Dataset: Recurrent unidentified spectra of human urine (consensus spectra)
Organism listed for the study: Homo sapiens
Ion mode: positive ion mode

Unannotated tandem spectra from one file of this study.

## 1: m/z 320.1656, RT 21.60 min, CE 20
279.1272|30
287.0588|6
288.0236|50
297.0880|32
297.1377|55
297.1739|7
302.2192|9
315.1480|10
320.1658|999

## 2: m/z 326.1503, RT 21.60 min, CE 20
114.0664|999
185.0964|639
326.1506|133

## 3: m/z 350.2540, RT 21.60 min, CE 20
56.0488|36
115.0931|31
126.0213|13
130.0646|19
133.1039|56
135.0831|37
143.0882|100
144.1198|29
156.1198|29
171.1195|999
172.1232|48
174.0545|56
218.1568|173
219.1596|11
333.2053|10
350.2541|252

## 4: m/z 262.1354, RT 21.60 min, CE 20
262.1348|999

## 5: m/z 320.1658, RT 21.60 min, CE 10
279.1270|7
288.0236|22
297.1375|19
320.1658|999

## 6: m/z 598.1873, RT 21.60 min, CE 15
422.1548|799
598.1871|999

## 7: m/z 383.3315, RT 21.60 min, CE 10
343.1574|8
359.9113|20
365.3216|9
383.3314|999

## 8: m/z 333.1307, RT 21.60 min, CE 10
257.1900|9
291.0899|6
315.1957|7
333.1308|999

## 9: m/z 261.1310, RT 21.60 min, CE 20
261.1311|999
261.2208|12

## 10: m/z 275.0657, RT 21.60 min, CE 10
210.9805|9
233.8886|6
233.9967|20
234.0319|8
251.8988|26
257.1899|6
269.9096|12
275.0654|999

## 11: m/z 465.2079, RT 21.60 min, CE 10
289.1769|11
465.2073|999

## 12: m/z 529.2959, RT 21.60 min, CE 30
259.0862|44
335.1901|33
353.2005|935
371.2109|186
394.2270|30
452.2492|40
470.2587|403
488.2688|409
506.2797|999
524.2903|31
529.2952|71
